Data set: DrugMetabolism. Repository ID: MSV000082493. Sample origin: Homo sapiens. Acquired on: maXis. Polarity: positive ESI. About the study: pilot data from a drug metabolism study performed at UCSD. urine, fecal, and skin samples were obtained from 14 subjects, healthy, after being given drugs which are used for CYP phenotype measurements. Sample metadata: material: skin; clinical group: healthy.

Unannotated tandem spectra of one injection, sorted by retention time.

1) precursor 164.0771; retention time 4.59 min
MZ,I(rel)
105.030,999
164.076,366
106.033,119

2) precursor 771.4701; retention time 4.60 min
MZ,I(rel)
771.462,999
768.977,126
133.084,106
769.478,91
177.112,69
768.451,60
291.231,53
89.055,45
221.138,43
199.124,39
265.166,28
247.206,25
155.098,23
738.959,23
243.152,22
87.039,20
188.100,15
175.095,15

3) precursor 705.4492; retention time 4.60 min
MZ,I(rel)
365.137,999
366.140,190
133.083,36

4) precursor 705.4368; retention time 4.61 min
MZ,I(rel)
365.137,999
366.140,211
702.941,98
133.083,87
177.111,82
703.443,67
221.138,54
89.056,44
243.152,40
291.232,40
199.125,35
265.163,35
702.412,33

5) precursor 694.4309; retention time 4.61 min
MZ,I(rel)
133.083,999
89.056,677
291.232,597
694.433,510
166.089,506
177.111,498
188.102,449
210.117,437
451.231,419
407.206,331
311.201,319
691.401,303
144.075,300
232.130,287
254.143,285
276.157,283
333.214,272
247.205,248

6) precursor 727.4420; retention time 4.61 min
MZ,I(rel)
727.434,999
724.954,97
133.083,93
725.457,78
177.112,63
89.055,56
291.232,43
221.138,36
724.421,27
247.206,24
199.126,24
265.167,23
87.040,18
155.098,18
243.151,16
124.077,15
694.930,14
716.441,14

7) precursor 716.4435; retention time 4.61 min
MZ,I(rel)
133.083,999
89.055,803
716.444,772
713.408,706
177.111,688
166.088,680
291.233,673
144.075,466
188.102,431
713.910,425
254.143,411
232.129,403
451.232,335
221.138,320
276.156,309
210.114,304
333.220,279
407.203,276

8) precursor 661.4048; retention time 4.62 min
MZ,I(rel)
661.396,999
658.916,82
133.083,80
177.111,75
659.419,59
221.137,52
89.055,46
291.231,33
243.151,31
199.125,29
658.389,28
155.098,26
265.165,25
247.205,20
335.260,14
165.091,14
650.400,13
124.078,13

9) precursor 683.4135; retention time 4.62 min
MZ,I(rel)
683.408,999
133.083,64
680.924,60
177.110,51
681.431,45
89.055,39
291.231,30
221.139,28
199.125,24
247.206,20
680.400,20
165.088,15
243.152,14
155.097,14
121.061,13
265.166,12
131.068,12
166.090,11

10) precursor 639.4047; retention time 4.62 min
MZ,I(rel)
133.084,999
177.111,822
636.900,527
89.055,524
221.138,509
637.407,440
636.375,370
199.125,354
155.097,314
291.233,305
243.151,293
124.077,239
165.090,234
247.206,227
265.165,178
87.039,156
121.062,149
637.904,135

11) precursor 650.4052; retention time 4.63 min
MZ,I(rel)
133.084,999
188.102,684
89.055,681
647.370,614
291.233,596
166.089,584
650.410,538
177.111,533
311.201,441
210.118,439
254.144,410
144.075,395
247.206,381
647.873,381
232.131,365
451.228,338
333.217,337
407.202,292

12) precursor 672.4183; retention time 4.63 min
MZ,I(rel)
133.083,999
89.055,712
177.112,611
210.116,597
291.229,556
669.385,520
669.883,501
188.102,470
672.418,459
254.145,431
232.129,420
407.201,399
166.088,357
333.216,348
144.074,342
247.204,328
668.886,301
451.231,270

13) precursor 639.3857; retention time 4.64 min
MZ,I(rel)
639.383,999
133.083,59
636.902,44
177.111,41
637.404,32
636.374,30
89.055,28
221.139,25
291.233,23
247.206,18
155.097,16
199.124,16
243.153,14
165.089,12
85.096,10
210.118,9
102.064,9
265.165,8

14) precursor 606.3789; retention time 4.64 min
MZ,I(rel)
133.083,999
89.055,746
166.088,685
177.111,683
144.075,583
232.129,555
210.116,542
291.231,504
603.342,501
85.096,492
188.102,454
603.844,412
451.231,409
254.145,378
247.205,374
311.202,369
407.206,349
333.217,330

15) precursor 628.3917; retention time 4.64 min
MZ,I(rel)
133.084,999
625.361,841
89.055,787
625.858,559
166.091,488
451.231,454
291.233,448
177.112,424
247.205,415
232.129,406
144.075,399
210.118,342
289.188,303
628.388,297
407.203,295
311.205,291
85.097,291
221.138,272

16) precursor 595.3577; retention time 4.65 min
MZ,I(rel)
595.356,999
133.083,58
177.111,41
593.377,39
592.873,36
89.055,33
592.347,28
221.137,23
199.125,20
291.232,16
584.366,15
155.097,15
243.152,14
165.089,13
247.205,11
127.145,10
209.116,10
121.061,9

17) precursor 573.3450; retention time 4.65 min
MZ,I(rel)
573.343,999
133.082,41
89.055,31
570.332,31
177.111,30
570.860,26
291.232,22
155.097,20
247.206,18
571.358,18
221.139,17
165.089,15
199.124,14
124.079,12
121.062,10
85.097,9
243.151,9
570.673,9

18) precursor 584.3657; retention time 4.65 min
MZ,I(rel)
133.083,999
581.333,861
89.055,777
177.110,532
188.103,530
166.088,488
85.096,408
582.335,370
254.139,344
581.830,342
451.231,327
407.203,325
210.115,319
247.205,319
584.367,311
495.257,295
291.232,282
232.130,257

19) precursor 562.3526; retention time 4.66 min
MZ,I(rel)
133.083,999
177.110,882
89.055,807
166.089,645
559.323,622
188.102,586
291.230,570
210.116,537
85.097,510
232.129,484
451.231,466
495.257,378
221.137,358
165.088,340
559.825,324
144.073,297
121.062,292
247.208,284

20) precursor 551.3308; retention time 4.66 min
MZ,I(rel)
551.330,999
133.083,66
177.110,55
89.055,35
548.841,31
221.138,30
549.345,24
548.326,23
291.230,23
199.123,23
540.341,22
85.096,21
121.062,21
155.098,17
165.089,16
124.079,14
247.204,12
209.118,11

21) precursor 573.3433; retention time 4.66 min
MZ,I(rel)
573.343,999
133.083,52
177.111,31
570.336,29
89.055,28
571.356,26
570.669,25
221.138,25
571.002,25
570.848,22
291.232,20
155.097,18
247.205,16
562.856,16
199.120,15
124.078,14
165.088,13
121.061,13

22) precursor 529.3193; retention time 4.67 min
MZ,I(rel)
529.317,999
133.085,65
177.111,46
526.308,41
89.055,39
526.811,24
183.173,23
291.233,22
165.089,21
527.315,21
155.097,21
121.061,20
221.136,16
85.096,16
102.063,14
247.205,14
209.117,13
518.323,13

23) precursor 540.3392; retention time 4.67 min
MZ,I(rel)
133.083,999
177.110,638
89.056,633
85.096,440
188.102,437
210.115,333
232.126,324
166.087,323
451.230,317
291.234,301
144.075,241
495.254,236
247.206,218
537.315,196
407.207,194
461.256,191
311.200,182
131.067,175

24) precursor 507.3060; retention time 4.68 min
MZ,I(rel)
507.304,999
429.319,338
430.321,69
133.083,64
89.056,44
177.110,38
221.140,27
247.205,25
124.079,24
165.090,22
505.321,20
121.062,19
504.298,17
146.090,16
504.813,14
155.098,14
504.795,14
85.097,14

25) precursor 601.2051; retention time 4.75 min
MZ,I(rel)
601.204,999
518.375,67
381.097,59
233.078,32
479.166,26
583.439,21
133.085,20
517.367,20
598.390,16
177.111,14
305.252,14
519.370,14
599.362,13
155.096,12
89.055,11
382.105,11
87.040,10
422.364,10

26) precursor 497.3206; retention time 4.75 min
MZ,I(rel)
497.320,999
133.082,75
89.057,56
177.110,41
221.135,24
494.307,21
495.317,21
494.816,18
495.388,16
327.204,16
199.125,16
99.112,15
395.225,14
265.159,12
155.099,12
102.064,12
486.341,11
85.099,10

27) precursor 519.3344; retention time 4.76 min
MZ,I(rel)
517.371,999
519.333,547

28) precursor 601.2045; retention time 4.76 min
MZ,I(rel)
601.204,999
381.093,44
233.077,32
479.170,26
518.376,19
598.382,13
177.111,13
583.432,12
517.374,12
599.351,11
597.385,11
480.172,10
133.082,10
382.098,10
365.135,8
89.054,8
599.403,7
165.091,7

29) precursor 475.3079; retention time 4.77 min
MZ,I(rel)
473.346,999
475.307,677

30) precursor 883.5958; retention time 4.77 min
MZ,I(rel)
883.596,999
880.625,10
881.523,10
879.646,9

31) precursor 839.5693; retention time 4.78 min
MZ,I(rel)
839.569,999
835.629,11
836.623,10
837.562,7
133.084,5

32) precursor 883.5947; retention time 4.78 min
MZ,I(rel)
883.594,999
879.639,11
881.563,7
880.631,5

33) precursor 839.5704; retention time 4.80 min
MZ,I(rel)
839.570,999
835.618,7

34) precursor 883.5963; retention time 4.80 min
MZ,I(rel)
883.594,999
880.644,14
879.641,12
879.689,7

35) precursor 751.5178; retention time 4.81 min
MZ,I(rel)
751.518,999
751.389,33

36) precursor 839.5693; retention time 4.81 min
MZ,I(rel)
839.570,999
835.617,11
836.622,6
837.556,5

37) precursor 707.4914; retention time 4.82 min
MZ,I(rel)
707.491,999

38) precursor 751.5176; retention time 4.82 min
MZ,I(rel)
751.517,999

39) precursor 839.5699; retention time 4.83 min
MZ,I(rel)
839.569,999
837.553,20
835.614,14
836.628,7
836.583,6
837.478,5

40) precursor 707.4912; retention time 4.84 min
MZ,I(rel)
707.491,999
704.544,5

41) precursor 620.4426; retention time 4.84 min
MZ,I(rel)
620.443,999
540.006,39

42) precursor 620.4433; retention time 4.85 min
MZ,I(rel)
620.443,999
540.006,22

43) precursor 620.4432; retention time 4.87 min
MZ,I(rel)
620.443,999
540.006,30

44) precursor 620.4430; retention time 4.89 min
MZ,I(rel)
620.442,999
540.005,40
477.990,15

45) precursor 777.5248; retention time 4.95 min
MZ,I(rel)
445.232,999
355.282,810
446.237,230
356.285,192
447.239,33
389.171,31
357.289,30

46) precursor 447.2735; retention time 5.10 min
MZ,I(rel)
447.271,999
445.294,242
444.338,238
445.341,197
445.234,131
427.356,66
429.376,57
401.346,44
234.164,42
281.157,39
121.100,38
175.146,38
319.226,38
139.144,37
85.093,36
251.191,36
368.303,36
273.178,33

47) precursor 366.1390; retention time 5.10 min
MZ,I(rel)
366.139,999
243.098,307
364.216,150
133.082,84
322.314,79
89.056,76
151.091,76
114.049,71
147.079,71
326.220,71
342.710,68
344.173,56
347.217,48
113.128,46
237.184,46
310.164,46
325.191,46
236.130,41

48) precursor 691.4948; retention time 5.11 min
MZ,I(rel)
691.494,999
451.267,273
689.488,116
689.446,88
689.413,85
261.110,80
688.493,68
337.105,62
365.130,49
184.070,47
177.114,41
631.402,40
452.273,36
353.185,34
210.111,33
361.171,32
127.107,30
688.412,30

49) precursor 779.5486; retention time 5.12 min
MZ,I(rel)
779.546,999
451.263,93
777.457,67
775.507,57
775.601,57
427.209,55
775.955,54
355.287,54
437.287,50
133.079,48
428.217,41
437.198,41
777.542,40
343.184,36
775.448,36
452.271,35
776.492,31
350.332,30

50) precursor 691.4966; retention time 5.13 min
MZ,I(rel)
691.497,999
451.268,111
689.474,92
452.269,47
395.366,31
677.403,30
688.458,30
208.110,23
311.271,21
680.746,20
687.444,20
215.154,19
251.191,19
503.364,18
570.335,18
689.556,18
481.306,17
177.112,17

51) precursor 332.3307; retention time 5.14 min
MZ,I(rel)
332.334,999
240.270,102
89.054,59
241.273,45
313.274,31
81.063,28
85.092,23
95.081,23
149.047,20
83.082,18
91.050,18
107.081,18
147.116,18
202.877,17
312.905,17
239.234,16
260.873,16
99.114,15

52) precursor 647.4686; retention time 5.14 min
MZ,I(rel)
647.471,999
337.107,176
645.456,75
645.412,62
133.085,31
439.361,27
125.128,26
124.076,24
149.062,23
645.900,23
295.125,21
210.117,19
286.124,19
573.573,19
233.178,18
451.226,17
562.341,17
105.030,15

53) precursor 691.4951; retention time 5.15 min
MZ,I(rel)
691.496,999
689.428,122
689.487,59
365.135,39
510.410,34
688.412,33
688.522,27
671.393,26
689.165,21
343.351,21
688.928,21
596.354,20
125.054,20
459.252,20
501.695,20
186.174,18
645.043,18
117.090,17

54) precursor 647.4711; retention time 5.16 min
MZ,I(rel)
647.471,999
337.105,180
645.444,72
645.643,35
644.444,31
645.351,28
645.918,27
338.114,25
640.375,21
221.118,20
577.038,19
135.071,19
155.094,19
227.124,18
481.339,18
645.579,18
428.232,18
133.084,17

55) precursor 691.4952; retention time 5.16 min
MZ,I(rel)
691.498,999
689.474,105
510.420,72
144.073,39
689.376,33
273.835,30
193.112,29
177.110,28
131.066,28
142.085,27
528.422,25
221.136,24
688.474,24
137.095,24
133.086,23
687.817,23
124.079,22
325.869,22

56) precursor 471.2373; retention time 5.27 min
MZ,I(rel)
471.238,999
469.330,82
411.343,29
427.354,23
149.061,20
311.261,18
468.358,17
397.253,17
411.319,17
81.069,16
243.212,16
167.148,15
468.063,15
265.223,14
269.225,14
402.211,14
423.108,14
153.004,13

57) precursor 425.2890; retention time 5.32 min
MZ,I(rel)
425.287,999
409.340,49
423.273,47
180.984,41
423.368,37
238.058,33
291.091,28
309.284,28
342.249,27
169.051,25
231.174,25
279.203,25
361.255,25
411.379,25
301.145,24
301.181,24
238.220,23
259.216,22

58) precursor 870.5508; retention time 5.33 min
MZ,I(rel)
870.553,999
868.575,97
868.069,58
515.267,29
188.106,29
133.084,25
868.492,25
283.260,24
867.469,24
866.519,23
117.092,22
868.688,22
697.401,19
868.956,19
217.194,17
449.257,17
409.232,17
448.251,17

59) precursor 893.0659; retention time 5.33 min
MZ,I(rel)
893.069,999
891.559,234
890.582,224
890.631,207
283.265,121
890.090,113
889.601,91
890.411,89
190.119,77
234.149,77
525.447,75
436.216,70
603.339,67
757.519,65
891.501,63
89.055,60
342.348,60
141.168,58

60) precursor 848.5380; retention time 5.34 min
MZ,I(rel)
848.537,999
846.567,101
846.059,71
845.547,18
846.976,17
177.111,16
89.051,14
515.249,13
590.497,12
133.087,11
516.278,11
87.041,11
221.138,11
728.697,10
117.088,9
166.087,9
260.151,9
501.306,9

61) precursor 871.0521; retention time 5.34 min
MZ,I(rel)
871.051,999
283.267,134
868.072,130
869.532,115
868.573,110
869.080,100
254.144,64
869.443,55
177.117,54
375.198,54
515.259,54
867.465,47
285.273,46
463.321,46
386.767,45
827.049,40
837.537,40
861.853,39

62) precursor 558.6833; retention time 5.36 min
MZ,I(rel)
558.681,999
556.422,96
555.386,69
89.055,57
551.366,57
144.075,53
115.072,49
146.126,45
166.087,38
177.113,37
196.094,36
283.148,36
311.191,36
195.150,34
227.086,34
233.080,33
414.331,33
264.779,32

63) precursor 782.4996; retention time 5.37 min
MZ,I(rel)
782.500,999
780.023,142
780.522,105
177.109,23
337.108,15
283.264,15
772.008,14
89.056,12
133.082,10
780.924,9
779.501,8
779.556,8
771.515,7
772.503,7
117.087,7
265.165,7
313.312,7
333.190,6

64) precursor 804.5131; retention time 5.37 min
MZ,I(rel)
804.514,999
802.533,88
802.032,88
283.261,20
177.113,16
794.024,16
89.051,15
801.544,14
760.988,13
800.535,12
254.146,12
83.082,11
366.271,11
510.786,11
284.266,11
463.263,10
800.594,10
802.954,10

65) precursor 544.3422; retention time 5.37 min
MZ,I(rel)
544.340,999
541.376,120
528.424,106
541.345,100
191.768,92
510.409,79
511.388,71
133.083,63
177.107,60
232.130,57
542.335,54
277.237,53
542.366,53
487.225,50
243.170,49
310.060,49
474.098,49
213.105,47

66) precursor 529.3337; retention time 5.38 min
MZ,I(rel)
529.331,999
166.088,92
269.066,88
251.053,77
391.346,77
241.073,71
527.216,61
381.195,58
207.066,54
447.269,50
526.376,47
177.115,46
527.362,46
325.129,44
309.270,43
223.061,41
177.051,40
279.820,38

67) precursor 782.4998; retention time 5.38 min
MZ,I(rel)
782.499,999
780.021,98
780.525,82
779.547,49
779.594,27
177.102,19
117.087,19
779.429,17
89.052,16
188.102,16
780.623,15
133.084,15
166.088,14
749.504,14
232.129,13
738.967,12
659.887,11
210.121,10

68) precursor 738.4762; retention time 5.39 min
MZ,I(rel)
738.474,999
735.993,79
736.499,41
133.084,31
177.112,14
727.483,12
89.055,12
727.981,12
735.480,10
199.128,9
221.138,8
265.162,8
735.518,8
283.265,7
377.216,6
155.175,6
175.094,6
344.271,6

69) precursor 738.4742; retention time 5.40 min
MZ,I(rel)
738.473,999
735.994,98
736.497,82
727.485,16
177.113,16
133.082,13
89.054,12
735.527,9
221.136,7
727.987,7
232.129,6
144.074,6

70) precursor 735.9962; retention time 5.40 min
MZ,I(rel)
736.001,999
89.055,257
733.499,194
133.086,182
732.531,135
188.104,131
210.114,123
166.089,118
177.107,116
727.484,90
144.075,73
377.205,71
727.976,70
734.025,70
221.143,68
705.970,65
732.979,65
615.854,64

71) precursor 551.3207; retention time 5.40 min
MZ,I(rel)
551.321,999
549.376,128
549.302,125
549.411,124
549.340,113
496.262,91
477.253,80
548.405,68
142.937,65
209.121,51
355.075,50
548.355,50
254.192,45
495.251,44
418.733,42
169.048,39
178.112,39
178.162,39

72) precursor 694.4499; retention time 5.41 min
MZ,I(rel)
694.448,999
691.971,65
692.471,47
691.499,22
133.083,19
177.110,17
683.960,11
221.141,10
683.456,10
265.168,8
692.368,7
254.140,7
276.156,7
89.057,7
225.259,6
166.089,6

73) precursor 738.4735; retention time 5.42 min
MZ,I(rel)
738.475,999
735.523,603
736.525,332
735.994,83
133.084,53
694.942,32
89.056,19

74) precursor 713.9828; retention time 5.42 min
MZ,I(rel)
713.983,999
89.054,153
705.467,145
706.480,133
705.968,122
133.079,120
188.102,114
210.116,113
144.076,111
166.084,108
199.128,72
710.465,72
711.518,66
683.956,65
683.455,63
122.067,57
339.329,55
146.089,53
